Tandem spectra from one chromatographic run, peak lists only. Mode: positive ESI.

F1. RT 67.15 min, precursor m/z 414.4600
371.346[100]|287.218[74]|353.822[50]|355.436[25]

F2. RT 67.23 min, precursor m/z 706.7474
688.943[100]|687.979[37]|648.909[29]|689.912[28]
184.129[14]|671.018[7]|646.892[6]|650.761[6]
649.921[3]|632.936[3]|580.677[3]|385.415[3]
660.983[3]|647.783[3]|450.699[3]|579.833[2]
661.981[2]|671.922[2]|594.702[2]|675.053[2]
384.387[2]|645.823[2]|663.195[2]

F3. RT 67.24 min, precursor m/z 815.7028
759.828[100]|184.116[63]|798.010[60]|392.475[25]
393.436[20]|364.403[20]|365.405[12]|703.788[11]
630.860[9]|797.095[8]|625.675[6]|798.970[6]
569.627[6]|184.961[6]|755.999[5]|779.956[4]
391.450[4]|760.827[3]|757.975[3]|784.127[2]
641.916[2]|675.055[2]

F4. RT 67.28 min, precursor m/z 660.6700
292.300[100]|310.311[19]|280.300[13]|368.389[2]
264.268[2]

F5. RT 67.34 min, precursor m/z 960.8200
910.062[100]|943.187[94]|926.067[81]|944.100[63]
577.722[60]|942.240[24]|643.743[22]|882.108[21]
908.250[20]|603.859[17]|898.149[15]|927.090[13]
880.047[13]|605.874[13]|899.891[10]|925.208[9]
641.712[8]|924.384[8]|615.817[8]|903.138[7]
604.896[7]|901.128[7]|578.671[6]|811.952[6]
400.448[6]|625.807[5]|904.637[5]|687.728[5]
661.815[5]|677.741[4]|627.856[4]|659.772[4]
797.960[3]|830.975[3]|771.932[3]|783.910[3]

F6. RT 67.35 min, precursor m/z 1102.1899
550.800[100]|552.810[91]|538.813[33]|564.828[27]
551.895[20]|541.579[17]|540.533[16]|578.839[15]
1084.274[13]|501.556[13]|517.602[11]|515.713[10]
524.822[9]|473.546[8]|499.566[5]|1042.276[5]
498.590[5]|543.707[3]|1043.177[3]|604.866[3]
553.764[3]|1044.352[3]|514.611[3]|539.629[3]
1085.328[2]|1000.177[2]|602.885[2]|763.322[2]

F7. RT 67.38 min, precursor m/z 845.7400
184.122[100]|660.785[42]|828.009[38]|185.112[9]
827.105[7]|704.965[7]|786.034[5]|589.704[5]
659.806[5]|790.015[3]|828.840[2]|787.914[2]
786.974[2]|810.159[2]

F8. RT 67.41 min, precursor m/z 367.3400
159.183[100]|133.160[62]|199.220[27]|215.265[20]
131.158[13]|242.093[12]|165.217[10]|135.146[9]

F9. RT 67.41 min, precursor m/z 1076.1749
538.592[100]|552.607[41]|524.577[40]|551.595[4]
296.331[4]|525.580[4]|550.591[2]|282.316[2]

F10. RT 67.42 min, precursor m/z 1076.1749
538.811[100]|552.832[44]|524.814[43]|551.823[8]
525.803[8]|539.501[6]|550.824[5]|553.498[3]
526.802[2]

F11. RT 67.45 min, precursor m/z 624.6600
624.664[100]|268.272[25]|324.334[21]|267.268[19]
323.331[11]|325.337[10]|269.275[9]|451.507[6]
368.389[5]|296.331[5]|352.394[4]|606.655[3]
356.389[3]|367.412[3]|300.326[3]|605.685[3]
450.504[2]|366.409[2]|452.510[1]|423.475[1]
357.392[1]|95.086[1]|395.443[1]|301.329[1]
109.101[1]|97.101[1]|312.327[1]|298.311[1]
455.500[1]|588.645[1]|300.289[1]

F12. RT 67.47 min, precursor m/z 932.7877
898.052[100]|577.712[76]|915.111[65]|881.970[51]
880.014[41]|915.949[26]|914.249[26]|641.760[18]
615.733[18]|897.201[17]|605.687[14]|633.731[14]
875.095[13]|631.825[12]|603.818[12]|613.711[8]
579.691[6]|899.020[6]|659.939[6]|649.844[5]
873.037[5]|873.716[5]|477.676[4]|715.810[4]
872.149[4]|896.123[4]|578.664[4]|647.907[4]
313.384[4]|551.728[4]|870.217[3]|643.801[3]
650.831[3]|599.836[3]|876.936[3]|575.983[3]

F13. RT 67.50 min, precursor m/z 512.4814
494.530[100]|497.684[94]

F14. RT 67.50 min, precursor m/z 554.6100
535.926[100]|536.894[7]

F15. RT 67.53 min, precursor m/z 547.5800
529.670[100]|530.750[21]|151.180[12]|193.244[9]
337.410[9]|463.680[8]|477.670[8]|491.710[7]
421.670[7]|295.317[7]|417.312[7]|473.658[5]
179.214[4]|449.708[4]|137.143[4]|305.349[4]
511.736[4]|125.123[4]|291.343[3]|360.931[3]
139.122[3]|501.747[3]|263.308[3]|448.700[2]
293.361[2]

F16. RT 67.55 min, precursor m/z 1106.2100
553.610[100]|552.607[53]|554.614[50]|296.331[4]
297.334[3]

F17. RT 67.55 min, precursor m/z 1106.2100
553.838[100]|554.789[52]|552.903[51]

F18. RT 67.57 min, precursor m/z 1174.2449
622.693[100]|552.608[87]|267.268[58]|323.331[45]
296.331[5]|538.583[5]|568.114[4]|519.407[3]
300.325[3]|977.093[3]|530.393[3]|707.766[3]
828.558[3]|376.240[3]|168.066[3]|212.781[3]
152.038[3]

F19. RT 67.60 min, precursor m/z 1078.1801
553.611[100]|525.580[99]|524.576[55]|554.614[52]
552.607[50]|526.583[46]|501.382[6]|296.331[6]
297.335[5]|517.374[3]|268.299[2]

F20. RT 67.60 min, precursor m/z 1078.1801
553.780[100]|525.755[91]|552.789[65]|524.780[62]
554.784[38]|526.740[28]

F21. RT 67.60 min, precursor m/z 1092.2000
553.611[100]|539.595[99]|538.592[54]|552.608[53]
554.614[49]|540.599[44]|296.331[5]|297.335[4]
487.366[2]

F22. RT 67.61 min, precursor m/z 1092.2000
553.798[100]|539.807[93]|552.830[69]|538.808[67]
554.805[32]|540.799[27]

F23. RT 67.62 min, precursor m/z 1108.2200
554.614[100]|555.617[70]|553.611[68]|297.334[26]
552.607[18]|556.619[17]|296.331[15]|298.338[13]
536.602[7]|537.607[4]|535.599[4]|299.339[3]

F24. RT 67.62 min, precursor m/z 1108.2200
554.806[100]|553.839[70]|555.778[69]|556.766[17]
552.860[17]

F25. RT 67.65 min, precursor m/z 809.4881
792.781[100]|792.044[73]|340.100[69]|749.859[31]
750.772[29]|753.891[27]|791.151[23]|684.919[16]
753.064[10]|434.021[9]|436.463[8]|722.992[8]
418.422[7]|790.202[7]|765.530[5]|626.747[5]
685.960[5]|625.834[5]|552.857[4]|502.663[4]
793.745[4]|539.898[3]|656.859[3]|703.894[3]
736.984[3]|501.674[3]|540.651[3]|276.225[3]
180.870[3]|603.887[3]|777.761[3]|263.330[3]
697.876[3]|249.302[3]|643.734[3]|452.704[3]

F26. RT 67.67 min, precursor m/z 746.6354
552.832[100]|605.760[22]|728.975[16]|184.172[9]
727.957[8]|686.955[2]|553.893[2]

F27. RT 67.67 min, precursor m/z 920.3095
225.043[100]|221.084[93]|149.045[69]|239.095[57]
299.062[52]|281.051[27]|167.055[25]|285.009[11]
227.021[7]|355.068[7]|146.982[6]|209.011[5]
295.104[5]|359.026[3]|207.031[3]|341.015[2]

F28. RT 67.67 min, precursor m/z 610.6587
355.070[100]|285.010[35]|221.084[27]|592.627[23]
149.045[22]|299.061[22]|239.094[19]|356.071[13]
281.051[12]|167.055[10]|582.647[9]|415.037[9]
400.984[9]|300.327[7]|352.392[6]|353.399[6]
344.974[6]|296.334[6]|418.995[6]|591.669[6]
562.633[5]|297.334[4]|381.425[4]|225.044[4]
341.961[4]|282.315[3]|90.098[3]|338.379[3]
354.376[3]|418.746[3]|254.002[3]|406.181[3]
462.910[3]|558.845[3]|121.851[3]|326.177[3]

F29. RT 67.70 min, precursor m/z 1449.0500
854.806[100]|874.824[99]|845.854[83]|873.066[63]
871.722[61]|873.831[58]|1369.623[57]|1407.223[49]
902.756[44]|853.609[43]|1355.153[42]|849.007[41]
1182.668[39]|569.811[37]|726.724[37]|876.714[35]
827.873[35]|1336.573[32]|1364.416[29]|896.272[29]
1195.488[29]|1203.400[28]|1416.025[27]|882.896[27]
1274.579[27]|1431.255[26]|717.824[25]|474.555[23]
728.044[23]|636.775[22]|897.433[22]|865.360[22]
850.985[21]|948.729[21]|604.635[21]|901.880[21]

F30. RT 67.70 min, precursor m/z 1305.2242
754.098[100]|552.868[93]|1245.514[92]|553.927[78]
610.176[71]|1287.515[63]|718.956[55]|978.848[51]
875.627[49]|744.732[46]|1220.266[43]|1132.306[40]
1201.490[38]|580.790[37]|969.677[36]|849.882[36]
1227.744[36]|702.634[36]|1285.368[35]|1157.006[34]
367.448[33]|775.960[32]|700.678[32]|719.857[30]
579.627[30]|693.748[29]|937.309[29]|1121.520[29]
818.916[28]|743.912[26]|996.908[26]|838.057[26]
1020.477[26]|631.028[25]|980.350[25]|691.660[24]

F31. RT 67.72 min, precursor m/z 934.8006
884.009[100]|917.127[74]|900.074[72]|882.073[40]
916.326[26]|577.880[26]|605.856[25]|615.850[22]
579.812[18]|918.079[17]|899.216[14]|617.849[13]
606.818[11]|793.988[11]|651.781[11]|633.849[11]
552.940[9]|878.135[9]|643.893[8]|578.835[8]
652.950[8]|607.824[8]|877.278[7]|856.144[7]
884.684[7]|854.206[7]|875.269[7]|519.625[7]
551.831[6]|649.904[6]|871.444[6]|645.954[6]
835.951[5]|876.300[5]|879.114[5]|599.961[5]

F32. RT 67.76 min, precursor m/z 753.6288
641.505[100]|697.568[49]|753.628[12]|585.443[9]

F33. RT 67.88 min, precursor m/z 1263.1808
1245.580[100]|603.895[62]|711.635[61]|658.629[57]
552.954[41]|605.829[32]|660.812[27]|602.841[27]
712.345[24]|624.713[20]|1203.507[19]|702.735[17]
554.971[16]|676.826[15]|534.919[15]|903.237[14]
704.948[14]|675.932[14]|961.326[14]|731.721[13]
367.776[13]|939.016[12]|701.873[12]|481.697[12]
659.647[12]|656.702[11]|972.116[11]|688.917[11]
1229.672[11]|1007.151[11]|677.741[10]|1150.895[10]
524.532[10]|586.020[10]|679.860[10]|665.087[9]

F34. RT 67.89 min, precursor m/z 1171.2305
1153.417[100]|1139.269[90]|610.804[71]|596.729[49]
568.644[31]|540.627[28]|584.726[27]|561.646[26]
583.592[25]|618.893[22]|552.885[21]|558.607[20]
566.653[19]|619.990[18]|567.617[17]|586.678[16]
1135.287[14]|875.734[14]|969.215[14]|587.879[13]
594.937[13]|543.711[13]|1058.689[13]|1113.367[12]
734.855[12]|544.596[11]|1111.432[11]|1099.443[11]
835.260[11]|1083.469[11]|570.746[11]|885.373[11]
888.038[11]|553.802[11]|569.575[11]|572.684[11]

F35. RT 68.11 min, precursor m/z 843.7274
826.063[100]|184.131[78]|658.837[27]|825.098[16]
826.956[9]|787.936[8]|808.063[8]|184.882[8]
784.074[6]|657.968[5]|786.008[4]|785.099[3]
524.754[3]|786.972[3]|574.769[2]|523.748[2]
812.120[2]|770.133[2]

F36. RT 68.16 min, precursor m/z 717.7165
661.841[100]|699.949[70]|698.930[19]|660.858[14]
671.992[9]|681.941[6]|576.704[6]|700.948[5]
658.014[5]|659.917[4]|643.940[3]|662.957[3]
685.991[3]|670.042[3]|307.318[2]

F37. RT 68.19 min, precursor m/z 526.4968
526.498[100]|511.471[1]

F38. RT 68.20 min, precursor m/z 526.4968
511.732[100]

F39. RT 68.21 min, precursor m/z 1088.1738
501.555[100]|552.771[21]|1070.101[14]|536.882[13]
502.581[12]|821.976[8]|948.276[5]|503.574[5]
1071.057[5]|765.747[4]|1028.213[4]|528.513[4]
1044.214[4]|824.007[3]|486.530[3]|529.751[3]
538.862[3]|1014.278[3]|1030.301[3]|504.661[3]
484.583[3]|1046.176[3]|564.898[3]|886.823[2]
986.195[2]|947.316[2]|527.559[2]|1057.013[2]
1052.281[2]|579.814[2]|917.167[2]|818.965[2]

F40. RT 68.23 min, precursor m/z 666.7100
648.906[100]|631.903[59]|649.900[49]|647.948[20]
631.025[19]|610.737[17]|594.886[14]|595.926[11]
605.898[10]|606.881[9]|608.906[8]|613.925[7]
203.230[7]|592.938[6]|609.854[6]|633.077[5]
590.869[4]|204.227[4]|342.650[4]|552.876[3]
549.953[3]|352.799[3]|637.024[3]|562.756[3]
620.915[3]|607.920[3]|568.866[3]|591.939[2]
354.427[2]|564.854[2]|638.698[2]|535.876[2]
629.979[2]|604.942[2]|381.882[2]|611.834[2]

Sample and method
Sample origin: Homo sapiens
Instrument: LTQ Orbitrap Velos
Preparation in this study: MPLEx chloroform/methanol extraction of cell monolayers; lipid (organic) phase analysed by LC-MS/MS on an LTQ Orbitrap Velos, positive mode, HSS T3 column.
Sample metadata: treatment: icMERS-CoV infection; method: lipidomics LC-MS/MS positive mode, HSS T3 column, LTQ Orbitrap Velos; time: 24 h; material: primary human airway epithelial cells
Project: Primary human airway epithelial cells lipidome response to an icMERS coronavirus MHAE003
